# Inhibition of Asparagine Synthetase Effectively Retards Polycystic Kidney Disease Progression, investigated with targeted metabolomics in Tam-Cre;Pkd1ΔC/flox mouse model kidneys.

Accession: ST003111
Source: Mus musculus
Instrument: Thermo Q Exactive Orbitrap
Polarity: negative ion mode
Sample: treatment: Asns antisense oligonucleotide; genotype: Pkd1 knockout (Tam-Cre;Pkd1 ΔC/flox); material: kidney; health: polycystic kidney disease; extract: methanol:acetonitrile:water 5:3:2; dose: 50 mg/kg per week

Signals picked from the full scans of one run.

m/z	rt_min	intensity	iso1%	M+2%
614.358	3.38	1.6e5	-	-
240.077	3.38	1.2e5	-	-
590.339	3.38	1.1e5	-	-
742.539	3.38	7.8e4	-	-
817.535	3.38	7.2e4	58	-
780.519	3.38	7.0e4	-	-
755.527	3.38	6.6e4	-	-
185.118	3.38	6.0e4	-	-
705.572	3.38	5.9e4	-	-
670.300	3.38	5.6e4	-	-
135.895	3.38	6.5e5	-	-
137.892	3.38	2.4e5	-	-
397.254	3.38	6.2e4	-	-
612.386	3.38	5.5e4	-	-
341.196	3.39	5.6e4	-	-
78.919	3.39	5.6e5	-	-
389.294	3.39	2.1e5	-	-
445.239	3.39	8.1e4	-	-
528.273	3.39	8.0e4	-	-
419.151	3.40	3.3e5	18	-
589.336	3.40	2.3e5	-	-
160.937	3.40	1.7e5	-	-
240.081	3.40	9.4e4	-	-
596.348	3.40	8.8e4	-	-
615.360	3.40	6.6e4	-	-
97.328	3.40	8.1e4	-	-
821.647	3.40	6.5e4	-	-
276.058	3.40	6.0e4	-	-
171.030	3.41	5.5e4	-	-
80.917	3.41	5.7e5	-	-
240.059	3.41	3.4e5	14	-
241.056	3.41	2.3e5	-	-
112.015	3.42	6.4e4	-	-
611.329	3.42	5.3e4	-	-
820.187	3.42	4.9e5	77	-
166.040	3.42	1.7e5	-	-
823.185	3.42	1.2e5	-	-
167.038	3.42	1.1e5	-	-
91.022	3.42	6.1e4	-	-
313.079	3.43	4.3e5	-	-
149.010	3.43	1.4e5	-	-
803.197	3.43	1.2e5	75	-
377.300	3.43	8.6e4	-	-
166.044	3.43	8.4e4	-	-
824.184	3.43	7.6e4	-	-
241.075	3.43	5.9e4	-	-
224.028	3.44	1.2e5	-	-
389.326	3.44	1.6e5	-	-
240.063	3.44	1.5e5	-	-
97.328	3.44	7.9e4	-	-
314.078	3.44	6.9e4	-	-
799.162	3.44	6.5e4	-	-
313.115	3.44	6.0e4	-	-
453.271	3.44	5.7e4	-	-
863.565	3.44	5.7e4	-	-
573.310	3.44	5.6e4	-	-
315.075	3.45	7.8e4	-	-
478.294	3.46	1.3e5	-	-
423.384	3.46	9.1e4	-	-
97.328	3.46	7.8e4	-	-
842.585	3.46	7.2e4	-	-
241.108	3.46	6.8e4	-	-
295.264	3.46	5.6e4	-	-
97.328	3.47	8.8e4	-	-
134.897	3.47	7.9e4	-	-
369.301	3.48	2.7e5	-	-
743.523	3.48	6.5e4	-	-
80.917	3.49	4.9e5	-	-
339.327	3.49	7.6e4	-	-
137.987	3.49	6.2e4	-	-
169.087	3.49	5.6e4	-	-
306.201	3.50	1.6e5	-	-
352.207	3.50	7.7e4	-	-
171.048	3.50	5.8e4	-	-
922.491	3.50	5.7e4	-	-
194.906	3.50	5.3e4	-	-
83.025	3.50	5.5e5	-	-
369.267	3.50	7.7e4	-	-
313.165	3.50	5.3e4	-	-
99.045	3.51	5.4e4	-	-
97.328	3.51	7.8e4	-	-
513.355	3.52	1.2e5	-	-
411.170	3.52	6.9e4	-	-
512.362	3.53	6.6e5	-	-
389.324	3.53	1.5e5	-	-
307.194	3.53	1.1e5	-	-
366.217	3.53	9.1e4	-	-
97.328	3.53	8.4e4	-	-
585.360	3.53	7.1e4	-	-
222.121	3.53	9.4e4	-	-
143.035	3.53	5.4e4	-	-
325.311	3.54	7.1e4	-	-
389.326	3.55	1.3e5	-	-
80.917	3.55	5.4e5	-	-
136.863	3.55	1.0e5	-	-
468.289	3.56	6.7e4	-	-
389.292	3.56	2.0e5	-	-
243.124	3.56	6.5e4	-	-
823.568	3.57	6.3e4	-	-
367.358	3.58	1.5e5	34	-
344.175	3.58	1.1e5	-	-
136.863	3.59	9.9e4	-	-
99.926	3.60	3.3e5	-	-
273.075	3.60	8.4e4	-	-
159.030	3.60	6.0e4	-	-
103.040	3.60	5.6e4	-	-
570.466	3.60	9.0e4	-	-
202.970	3.60	6.6e4	-	-
115.950	3.60	5.3e4	-	-
389.326	3.61	1.0e5	-	-
741.527	3.61	6.7e4	-	-
97.328	3.61	6.3e4	-	-
731.436	3.61	6.1e4	-	-
394.299	3.61	5.3e4	-	-
126.965	3.61	6.1e5	-	-
83.025	3.61	4.9e5	-	-
653.459	3.61	2.1e5	-	-
151.040	3.61	5.3e4	-	-
737.537	3.62	6.0e4	-	-
135.895	3.63	4.8e5	-	-
446.376	3.63	2.8e5	-	-
217.854	3.63	2.4e5	-	-
590.472	3.63	1.8e5	-	-
821.647	3.63	6.0e4	-	-
353.200	3.63	5.7e4	-	-
349.091	3.63	5.5e4	-	-
112.986	3.63	6.2e5	-	-
329.270	3.63	2.0e5	31	-
319.241	3.64	3.9e5	24	40
523.349	3.64	1.5e5	-	-
70.816	3.64	9.3e4	-	-
655.456	3.64	8.6e4	-	-
146.035	3.64	7.2e4	-	-
447.378	3.64	6.0e4	-	-
567.536	3.64	3.8e5	43	11
641.591	3.64	5.6e4	-	-
757.657	3.65	4.2e5	54	-
345.282	3.65	9.3e4	-	-
315.145	3.65	6.0e4	-	-
786.508	3.65	5.4e4	-	-
589.469	3.65	5.2e5	-	-
99.926	3.65	5.2e5	-	-
429.213	3.65	1.5e5	-	-
68.174	3.65	1.0e5	-	-
345.168	3.65	7.5e4	-	-
383.190	3.65	6.7e4	-	-
344.170	3.65	6.4e4	-	-
97.328	3.65	6.3e4	-	-
200.986	3.65	5.8e4	-	-
524.352	3.65	5.5e4	-	-
78.919	3.66	5.5e5	-	-
80.917	3.66	5.0e5	-	-
107.923	3.66	9.8e4	-	-
395.293	3.66	7.4e4	-	-
100.926	3.66	6.8e4	-	-
768.546	3.66	6.4e4	-	-
714.508	3.66	6.3e4	-	-
156.945	3.66	5.9e5	-	-
137.892	3.66	2.1e5	-	-
214.859	3.66	1.3e5	-	-
180.034	3.66	1.2e5	-	-
389.325	3.66	1.2e5	-	-
347.094	3.66	1.0e5	-	-
401.141	3.66	9.5e4	-	-
591.321	3.66	8.9e4	-	-
759.661	3.66	8.3e4	-	-
571.326	3.66	8.1e4	-	-
433.167	3.66	5.6e4	-	-
342.178	3.67	2.8e5	-	-
201.957	3.67	2.8e5	-	-
115.004	3.67	8.3e4	-	-
838.433	3.67	7.4e4	-	-
441.263	3.67	7.2e4	-	-
759.510	3.67	6.6e4	-	-
168.981	3.67	5.5e4	-	-
134.035	3.68	5.6e4	-	-
112.955	3.68	1.8e5	-	-
342.173	3.68	1.6e5	-	-
169.051	3.68	8.3e4	-	-
276.054	3.68	8.1e4	-	-
570.331	3.68	6.2e4	-	-
534.354	3.68	5.8e4	-	-
93.021	3.69	1.6e5	-	-
130.957	3.69	7.1e4	-	-
420.154	3.69	5.6e4	-	-
309.280	3.69	3.5e5	24	-
389.292	3.69	1.3e5	-	-
99.926	3.69	4.6e5	-	-
158.935	3.69	7.7e4	-	-
158.944	3.70	8.8e4	-	-
80.975	3.70	6.5e4	-	-
87.009	3.70	5.6e5	-	-
366.217	3.70	8.5e4	-	-
97.328	3.70	6.4e4	-	-
116.933	3.71	2.5e5	-	-
136.863	3.71	1.4e5	-	-
130.944	3.71	1.2e5	-	-
174.934	3.71	6.7e4	-	-
95.952	3.71	6.3e4	-	-
445.239	3.71	5.8e4	-	-
307.194	3.72	1.2e5	-	-
704.569	3.72	6.4e4	-	-
257.139	3.72	6.1e4	-	-
352.205	3.72	6.1e4	-	-
866.464	3.72	6.0e4	-	-
84.009	3.72	5.6e4	-	-
561.401	3.72	5.3e4	-	-
222.125	3.72	1.8e5	-	-
227.041	3.72	6.8e4	-	-
143.035	3.72	6.8e4	-	-
367.222	3.72	6.2e4	-	-
171.030	3.72	6.0e4	-	-
562.396	3.72	5.8e4	-	-
375.285	3.72	5.4e4	-	-
100.934	3.73	3.4e5	-	-
203.056	3.73	2.0e5	-	-
257.103	3.73	1.7e5	-	-
329.288	3.73	1.7e5	-	-
210.044	3.73	1.2e5	-	-
465.307	3.73	8.7e4	-	-
287.150	3.73	7.0e4	-	-
459.351	3.73	5.6e4	-	-
112.986	3.73	5.0e5	-	-
132.868	3.73	4.9e5	-	-
473.385	3.73	4.5e5	-	-
377.299	3.73	2.0e5	-	-
117.056	3.73	2.0e5	-	-
306.196	3.73	1.7e5	-	-
453.271	3.73	1.5e5	-	-
213.077	3.73	1.5e5	-	-
143.071	3.73	1.4e5	-	-
271.119	3.73	1.3e5	-	-
261.098	3.73	1.3e5	-	-
259.082	3.73	1.3e5	-	-
702.597	3.73	1.3e5	-	-
237.098	3.73	1.2e5	-	-
201.113	3.73	1.1e5	-	-
289.129	3.73	9.1e4	-	-
223.118	3.73	8.7e4	-	-
317.124	3.73	8.3e4	-	-
107.923	3.73	8.0e4	-	-
144.923	3.73	6.9e4	-	-
425.364	3.73	6.3e4	-	-
181.014	3.73	5.7e4	-	-
161.100	3.73	5.7e4	-	-
451.292	3.73	5.6e4	-	-
87.009	3.73	6.3e5	-	-
103.004	3.73	4.6e5	-	-
425.185	3.73	2.9e5	-	-
207.106	3.73	2.9e5	-	-
389.292	3.73	2.7e5	-	-
175.061	3.73	2.7e5	-	-
285.083	3.73	2.7e5	-	-
273.098	3.73	2.4e5	20	-
403.325	3.73	2.3e5	-	-
259.119	3.73	2.2e5	-	-
247.082	3.73	1.6e5	-	-
215.056	3.73	1.4e5	-	-
229.072	3.73	1.4e5	-	-
97.066	3.73	1.4e5	-	-
241.072	3.73	1.3e5	-	-
140.986	3.73	1.3e5	-	-
133.051	3.73	1.1e5	-	-
217.108	3.73	1.1e5	-	-
85.030	3.73	1.1e5	-	-
418.300	3.73	1.1e5	-	-
219.087	3.73	1.0e5	-	-
189.040	3.73	9.2e4	-	-
241.108	3.73	8.9e4	-	-
132.030	3.73	8.8e4	-	-
245.067	3.73	7.8e4	-	-
261.985	3.73	7.1e4	-	-
331.176	3.73	5.3e4	-	-
117.019	3.74	6.2e5	-	-
128.035	3.74	5.2e5	-	-
231.087	3.74	4.7e5	-	-
159.066	3.74	4.4e5	-	-
245.103	3.74	3.2e5	-	-
131.035	3.74	3.0e5	-	-
201.077	3.74	2.9e5	-	-
898.491	3.74	2.5e5	63	20
187.061	3.74	2.5e5	-	-
535.403	3.74	2.5e5	-	-
819.497	3.74	2.3e5	41	-
922.491	3.74	2.2e5	63	29
116.932	3.74	2.2e5	-	-
217.072	3.74	2.0e5	-	-
389.326	3.74	2.0e5	-	-
121.030	3.74	1.8e5	-	-
185.082	3.74	1.7e5	-	-
383.317	3.74	1.6e5	-	-
273.134	3.74	1.6e5	-	-
171.066	3.74	1.4e5	-	-
243.087	3.74	1.3e5	-	-
229.108	3.74	1.3e5	-	-
152.986	3.74	1.2e5	-	-
102.020	3.74	1.2e5	-	-
127.040	3.74	1.2e5	-	-
136.863	3.74	1.2e5	-	-
255.087	3.74	1.1e5	-	-
242.176	3.74	1.1e5	-	-
97.328	3.74	1.1e5	-	-
618.485	3.74	1.0e5	-	-
168.034	3.74	9.8e4	-	-
231.124	3.74	9.6e4	-	-
243.124	3.74	9.5e4	-	-
227.093	3.74	9.4e4	-	-
301.129	3.74	9.3e4	-	-
712.491	3.74	8.9e4	-	-
275.114	3.74	8.9e4	-	-
725.997	3.74	8.7e4	-	-
233.103	3.74	8.2e4	-	-
145.087	3.74	8.2e4	-	-
289.093	3.74	7.9e4	-	-
347.135	3.74	7.7e4	-	-
131.071	3.74	7.7e4	-	-
185.046	3.74	7.5e4	-	-
231.051	3.74	7.1e4	-	-
113.061	3.74	7.0e4	-	-
869.567	3.74	6.2e4	-	-
169.087	3.74	5.8e4	-	-
330.292	3.74	5.4e4	-	-
144.067	3.74	5.3e4	-	-
261.134	3.74	5.3e4	-	-
78.919	3.74	5.3e5	-	-
299.099	3.74	5.1e5	10	-
145.051	3.74	4.2e5	-	-
215.092	3.74	4.1e5	-	-
467.287	3.74	3.1e5	23	-
129.056	3.74	2.4e5	-	-
138.971	3.74	2.3e5	-	-
902.522	3.74	2.2e5	57	-
161.046	3.74	2.2e5	-	-
103.040	3.74	2.1e5	-	-
193.028	3.74	2.0e5	-	-
189.077	3.74	2.0e5	-	-
876.507	3.74	1.7e5	63	-
346.993	3.74	1.4e5	-	-
116.035	3.74	1.3e5	-	-
203.092	3.74	1.3e5	-	-
65.015	3.74	1.2e5	-	-
716.524	3.74	1.2e5	-	-
822.438	3.74	1.2e5	62	-
371.138	3.74	1.2e5	-	-
885.550	3.74	1.1e5	-	-
461.349	3.74	9.9e4	-	-
303.109	3.74	9.2e4	-	-
201.040	3.74	8.5e4	-	-
876.576	3.74	8.3e4	-	-
331.140	3.74	8.1e4	-	-
160.062	3.74	8.0e4	-	-
880.480	3.74	7.7e4	-	-
862.434	3.74	7.7e4	-	-
159.030	3.74	7.6e4	-	-
125.900	3.74	7.2e4	-	-
329.161	3.74	7.1e4	-	-
534.354	3.74	7.0e4	-	-
297.244	3.74	6.8e4	-	-
87.463	3.74	6.8e4	-	-
317.161	3.74	6.6e4	-	-
241.217	3.74	6.5e4	-	-
158.082	3.74	5.6e4	-	-
345.155	3.74	5.3e4	-	-
790.539	3.75	6.3e5	50	21
772.529	3.75	6.2e5	57	28
750.545	3.75	5.4e5	64	11
770.513	3.75	4.2e5	54	-
788.523	3.75	4.1e5	49	-
788.545	3.75	3.2e5	61	-
75.009	3.75	3.1e5	-	-
786.529	3.75	3.0e5	54	-
806.498	3.75	2.3e5	-	-
123.902	3.75	2.2e5	-	-
786.508	3.75	2.1e5	40	-
838.561	3.75	2.1e5	42	-
535.413	3.75	1.9e5	-	-
742.540	3.75	1.9e5	46	-
808.514	3.75	1.9e5	46	-
80.280	3.75	1.5e5	-	-
775.549	3.75	1.5e5	-	-
714.509	3.75	1.5e5	-	-
72.993	3.75	1.5e5	-	-
73.030	3.75	1.5e5	-	-
802.561	3.75	1.4e5	-	-
474.388	3.75	1.4e5	-	-
715.511	3.75	1.2e5	-	-
500.278	3.75	1.2e5	-	-
248.582	3.75	1.2e5	-	-
419.320	3.75	1.1e5	-	-
287.114	3.75	1.1e5	-	-
713.494	3.75	1.1e5	-	-
403.289	3.75	1.1e5	-	-
90.059	3.75	1.0e5	-	-
736.492	3.75	1.0e5	-	-
124.007	3.75	1.0e5	-	-
84.948	3.75	9.0e4	-	-
82.057	3.75	7.8e4	-	-
210.008	3.75	7.7e4	-	-
245.139	3.75	7.2e4	-	-
561.438	3.75	6.9e4	-	-
